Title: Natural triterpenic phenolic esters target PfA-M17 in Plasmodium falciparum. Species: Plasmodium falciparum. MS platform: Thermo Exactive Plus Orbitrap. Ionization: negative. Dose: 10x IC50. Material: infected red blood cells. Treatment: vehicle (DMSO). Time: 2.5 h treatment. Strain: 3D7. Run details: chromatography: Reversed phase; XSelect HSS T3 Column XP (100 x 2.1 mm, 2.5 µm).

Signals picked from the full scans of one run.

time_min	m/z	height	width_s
14.70	290.168	4.1e5	41
14.71	300.217	5.4e5	21
14.71	275.149	4.8e5	69
14.72	240.159	1.5e6	8
14.72	298.201	7.3e5	11
14.72	341.316	7.0e5	15
14.73	187.060	8.3e5	6
14.73	415.316	5.0e5	14
14.74	228.159	3.0e6	26
14.76	174.954	7.4e5	5
14.77	344.279	1.2e6	30
14.78	228.159	3.3e6	7
14.78	170.118	1.6e6	50
14.78	284.222	1.4e6	9
14.78	401.337	1.3e6	22
14.78	227.175	8.9e5	20
14.78	242.139	7.9e5	24
14.78	315.227	5.7e5	18
14.80	258.133	4.6e5	28
14.80	330.227	4.4e5	22
14.81	160.105	3.8e6	2
14.81	230.139	1.5e6	6
14.81	329.280	1.5e6	25
14.81	198.113	1.3e6	28
14.81	344.243	8.8e5	14
14.81	343.259	7.8e5	24
14.81	369.274	5.2e5	13
14.81	187.123	4.7e5	9
14.81	213.160	4.3e5	18
14.81	256.191	3.9e5	10
14.81	187.097	3.2e6	9
14.81	341.243	1.4e6	12
14.81	299.233	1.0e6	15
14.81	301.248	7.7e5	10
14.81	143.107	6.6e5	9
14.81	342.227	5.1e5	23
14.81	359.290	4.7e5	15
14.81	330.264	4.1e5	17
14.81	180.102	4.0e5	22
14.81	326.232	3.8e5	34
14.82	224.055	4.2e5	5
14.82	344.223	4.2e5	6
14.83	391.308	2.6e6	10
14.83	230.175	1.2e6	64
14.83	353.316	4.7e5	9
14.84	157.105	9.0e5	36
14.84	328.248	8.8e5	11
14.84	290.196	7.5e5	11
14.84	357.274	5.8e5	11
14.84	332.243	5.0e5	10
14.84	224.128	4.9e5	27
14.84	138.019	4.2e5	6
14.85	143.071	3.1e6	10
14.85	305.043	2.8e6	5
14.85	443.383	7.0e5	9
14.85	318.227	4.4e5	9
14.85	360.238	4.1e5	21
14.87	392.264	2.5e6	7
14.87	203.109	1.3e6	7
14.87	357.047	7.3e5	7
14.87	226.995	7.3e5	5
14.87	221.119	6.9e5	7
14.87	343.097	6.5e5	7
14.87	225.160	4.9e5	11
14.87	341.038	4.3e5	5
14.87	265.126	4.1e5	7
14.87	332.206	4.0e5	33
14.88	515.441	3.9e6	6
14.88	355.259	3.7e6	8
14.88	241.105	2.0e6	6
14.88	169.047	1.7e6	11
14.88	315.180	1.6e6	5
14.88	372.901	1.5e6	70
14.88	242.211	1.1e6	14
14.88	333.190	8.6e5	7
14.88	511.409	7.6e5	5
14.88	327.197	6.9e5	5
14.88	358.222	6.2e5	8
14.88	317.215	4.2e5	13
14.88	341.193	4.0e5	4
14.89	196.938	1.6e6	76
14.89	459.342	8.5e5	7
14.89	404.264	5.3e5	7
14.90	237.073	4.1e5	6
14.91	359.254	2.0e6	17
14.91	384.238	1.7e6	6
14.92	186.076	4.4e5	7
14.93	316.211	2.4e6	13
14.93	386.253	2.2e6	5
14.93	239.089	6.8e5	5
14.93	317.195	6.2e5	7
14.93	394.883	6.0e5	26
14.93	256.959	5.4e5	20
14.94	165.018	3.0e6	2
14.94	264.136	2.0e6	17
14.94	139.076	7.9e5	8
14.94	390.248	5.8e5	5
14.94	335.210	5.4e5	13
14.94	204.123	4.4e5	16
14.95	226.144	2.4e6	8
14.95	286.165	1.3e6	7
14.96	273.181	3.8e5	26
14.97	166.022	2.7e6	2
14.98	174.959	4.0e5	6
15.01	304.194	4.3e5	11
15.01	174.952	4.9e5	16
15.01	165.022	4.2e5	3
15.04	191.092	3.2e6	4
15.04	191.019	2.9e6	4
15.04	174.084	2.3e6	2
15.04	258.206	1.2e6	9
15.07	345.274	2.6e6	9
15.07	333.190	6.7e5	6
15.09	347.170	2.2e6	5
15.09	402.248	1.6e6	7
15.09	247.117	7.8e5	7
15.09	371.026	5.0e5	6
15.09	372.201	4.1e5	7
15.10	143.071	2.8e6	9
15.10	406.243	7.3e5	8
15.10	346.278	4.8e5	10
15.10	279.105	4.2e5	8
15.10	473.321	3.8e5	6
15.11	225.112	2.7e6	6
15.11	319.175	1.1e6	5
15.11	291.180	4.6e5	5
15.12	188.092	2.6e6	2
15.12	331.259	4.6e5	10
15.13	302.050	4.1e5	6
15.14	374.253	4.2e5	13
15.15	320.061	2.4e6	5
15.15	287.196	7.0e5	10
15.16	188.092	3.9e6	5
15.16	156.945	3.2e6	27
15.16	214.180	2.8e6	6
15.16	145.083	4.6e5	7
15.17	191.019	3.1e6	26
15.17	191.091	3.1e6	7
15.17	174.952	6.0e5	10
15.17	174.959	5.1e5	12
15.18	217.071	3.3e6	2
15.18	256.227	9.0e5	13
15.18	201.076	3.9e5	7
15.20	142.087	6.6e5	9
15.21	217.071	4.2e6	4
15.21	202.107	1.3e6	8
15.21	142.123	1.3e6	17
15.21	189.076	1.0e6	6
15.22	304.551	6.8e5	6
15.23	610.110	6.0e5	5
15.24	300.180	6.7e5	9
15.24	128.107	5.5e5	6
15.24	388.232	3.8e5	13
15.25	284.222	3.6e6	12
15.25	129.055	6.1e5	6
15.26	159.065	3.5e6	7
15.26	250.120	4.3e5	11
15.27	137.024	2.0e6	2
15.27	172.097	1.8e6	13
15.27	302.232	8.8e5	8
15.28	579.025	4.0e5	6
15.29	300.217	1.1e6	8
15.30	402.009	4.0e5	5
15.31	169.086	5.3e5	8
15.31	247.117	4.4e5	6
15.31	657.938	3.8e5	5
15.32	303.191	2.8e6	12
15.32	203.092	5.8e5	16
15.32	262.120	4.1e5	9
15.33	171.066	1.8e6	6
15.33	290.160	1.4e6	7
15.33	465.980	1.0e6	6
15.33	266.115	7.7e5	8
15.33	137.060	5.4e5	9
15.34	182.118	7.4e5	9
15.34	230.139	7.2e5	8
15.35	226.144	4.1e6	10
15.35	286.165	2.3e6	13
15.35	375.248	6.5e5	7
15.35	268.227	4.1e5	9
15.36	284.143	2.0e6	6
15.36	392.264	5.5e5	12
15.36	292.175	4.2e5	13
15.36	332.170	4.0e5	8
15.37	404.264	4.7e5	7
15.38	420.259	1.1e6	14
15.38	406.279	6.7e5	11
15.39	306.191	3.8e6	10
15.39	191.092	2.3e6	8
15.40	390.248	2.4e6	5
15.40	158.118	2.3e6	12
15.40	162.982	8.0e5	5
15.40	200.128	7.5e5	13
15.40	334.222	6.2e5	9
15.40	168.102	5.9e5	10
15.42	442.015	4.6e5	6
15.43	246.165	6.0e5	10
15.44	185.081	3.1e6	6
15.44	402.993	1.4e6	6
15.44	491.332	6.1e5	6
15.44	432.258	4.8e5	6
15.45	286.932	9.9e5	7
15.45	658.922	7.0e5	6
15.46	166.974	2.9e6	6
15.46	748.917	8.1e5	5
15.48	141.091	9.2e5	10
15.48	208.133	6.5e5	7
15.49	156.102	3.4e6	3
15.49	186.113	2.2e6	6
15.49	214.144	2.1e6	7
15.49	300.180	9.0e5	6
15.49	229.143	6.8e5	20
15.49	135.045	6.2e5	5
15.50	184.097	5.2e5	4
15.50	198.149	4.1e5	17
15.50	258.170	5.8e5	11
15.50	302.196	4.8e5	22
15.50	400.943	4.2e5	6
15.50	192.138	3.9e5	11
15.53	771.944	5.6e5	3
15.56	703.931	5.0e5	9
15.57	426.020	2.1e6	6
15.57	527.968	1.5e6	7
15.60	480.980	3.1e6	5
15.60	288.144	4.2e5	9
15.61	286.237	4.0e6	9
15.61	506.002	6.0e5	7
15.62	357.274	5.4e5	14
15.62	547.731	5.2e5	7
15.68	404.264	2.4e6	5
15.68	489.992	1.4e6	6
15.68	411.394	7.2e5	8
15.69	285.253	5.2e5	12
15.71	298.237	2.8e6	8
15.71	545.415	5.6e5	6
15.72	256.227	2.2e6	7
15.73	300.253	1.1e6	9
15.74	345.238	1.3e6	18
15.76	283.238	4.3e5	13
15.79	332.207	5.0e5	18
15.80	368.183	4.0e5	9
15.84	272.222	1.3e6	7
15.85	300.180	5.0e5	10
15.89	401.337	6.5e5	22
15.90	270.206	1.4e6	9
15.91	391.308	7.7e5	21
15.91	355.332	6.5e5	20
15.92	415.352	2.2e6	21
15.93	286.165	4.8e5	10
15.95	356.207	7.0e5	8
15.96	296.185	6.1e5	9
15.97	268.227	9.0e5	9
15.97	300.217	5.3e5	19
15.99	254.212	7.1e5	7
15.99	302.196	4.4e5	15
15.99	304.175	3.9e5	10
16.00	274.165	1.8e6	9
16.05	375.249	5.3e5	9
16.06	339.300	3.9e5	12
16.08	399.321	8.8e5	12
16.11	256.227	9.6e5	5
16.11	273.181	8.5e5	7
16.14	290.196	4.4e5	15
16.15	274.165	1.7e6	9
16.15	329.243	7.1e5	11
16.16	272.149	5.4e5	6
16.19	432.258	6.4e5	6
16.22	319.211	1.3e6	5
16.23	456.295	6.1e5	7
16.24	286.237	3.6e6	9
16.24	388.269	4.9e5	10
16.25	449.285	5.0e5	8
16.28	387.285	1.5e6	7
16.28	533.415	6.3e5	8
16.28	390.248	5.3e5	7
16.30	287.196	1.9e6	13
16.30	261.133	1.8e6	6
16.31	282.147	1.4e6	12
16.31	476.369	1.1e6	10
16.35	448.290	5.8e5	5
16.37	270.170	5.0e5	7
16.38	282.206	9.0e5	13
16.39	385.270	6.5e5	7
16.41	515.405	6.3e5	7
16.42	299.233	3.9e5	23
16.43	270.243	1.3e6	8
16.44	268.227	2.5e6	7
16.49	296.222	3.9e5	8
16.50	259.165	8.9e5	13
16.53	258.170	2.9e6	7
16.53	420.259	1.0e6	6
16.54	472.301	4.3e5	7
16.55	459.306	2.3e6	8
16.57	314.196	1.3e6	8
16.57	266.175	5.2e5	8
16.61	397.305	2.0e6	10
16.62	279.206	4.2e5	9
16.64	272.185	6.8e5	12
16.64	300.244	4.3e5	3
16.64	300.260	4.1e5	7
16.65	302.195	4.6e5	21
16.66	547.430	2.2e6	9
16.66	343.259	9.3e5	10
16.66	300.245	7.2e5	5
16.66	634.318	6.7e5	7
16.66	289.164	5.0e5	17
16.66	528.436	4.9e5	8
16.66	513.425	4.2e5	7
16.67	658.571	6.4e5	8
16.67	545.415	6.0e5	6
16.70	357.311	3.0e6	12
16.72	296.186	1.3e6	7
16.72	393.287	5.2e5	11
16.75	264.243	8.6e5	10
16.76	258.133	4.8e5	9
16.78	559.394	5.8e5	9
16.78	300.244	4.7e5	9
16.78	332.260	4.2e5	7
16.79	395.290	8.3e5	11
16.79	344.242	6.5e5	15
16.83	601.513	1.3e6	6
16.86	300.246	1.1e6	7
16.86	586.477	5.5e5	10
16.87	459.378	1.8e6	7
16.87	300.244	7.9e5	9
16.87	445.363	3.8e5	8
16.88	544.431	4.5e5	7
16.90	314.269	7.1e5	8
16.90	300.262	6.1e5	9
16.90	285.217	5.2e5	13
16.93	314.196	1.6e6	8
16.94	345.238	1.1e6	21
16.95	529.420	2.2e6	7
16.95	515.404	5.5e5	7
16.95	330.227	3.9e5	8
16.96	387.285	9.3e5	7
16.96	401.336	5.1e5	18
16.97	316.211	1.6e6	11
16.97	264.136	7.1e5	8
16.98	499.410	2.5e6	9
16.98	429.368	2.1e6	17
16.98	252.196	6.4e5	8
17.01	513.388	2.6e6	8
17.01	443.347	1.0e6	11
17.03	332.260	9.4e5	17
17.04	531.399	5.5e5	10
17.06	261.133	2.3e6	7
17.08	345.274	5.7e5	20
17.08	318.190	3.9e5	10
17.09	413.337	5.1e5	14
17.10	285.253	1.1e6	14
17.13	284.187	2.9e6	7
17.13	497.394	7.0e5	7
17.15	483.415	1.0e6	7
17.18	256.154	1.3e6	9
17.18	302.159	6.5e5	9
17.20	284.258	1.0e6	8
17.21	355.295	7.7e5	10
17.21	445.697	7.6e5	6
17.22	415.316	3.8e5	26
17.23	258.133	3.7e6	6
17.26	258.170	8.4e5	9
17.27	591.347	4.1e5	5
17.29	368.183	8.3e5	6
17.30	332.206	2.9e6	6
17.30	351.264	7.3e5	10
17.31	299.233	5.2e5	13
17.32	359.254	2.9e6	12
17.33	338.196	1.2e6	7
17.34	278.175	2.6e6	9
17.35	545.342	1.1e6	5
17.35	271.238	7.3e5	12
17.35	337.285	4.8e5	10
17.36	397.305	3.8e6	9
17.36	512.368	9.5e5	6
17.36	491.311	7.1e5	5
17.38	353.279	2.8e6	7
17.38	459.306	9.5e5	7
17.39	425.264	1.8e6	5
17.39	552.436	1.7e6	6
17.40	339.300	1.3e6	10
17.41	399.321	3.5e6	11
17.41	441.295	1.3e6	9
17.41	355.259	9.9e5	10
17.41	427.316	7.1e5	6
17.41	375.277	4.5e5	11
17.42	457.290	8.1e5	5
17.42	428.311	6.6e5	8
17.43	274.201	4.0e6	11
17.43	296.185	1.1e6	7
17.43	422.301	1.0e6	5
17.43	302.232	4.8e5	8
17.44	356.206	5.1e5	7
17.44	282.170	4.6e5	7
17.46	499.410	3.8e6	5
17.46	316.211	2.7e6	9
17.46	429.368	9.9e5	5
17.46	485.430	8.4e5	5
17.46	480.415	6.0e5	4
17.46	331.264	4.5e5	6
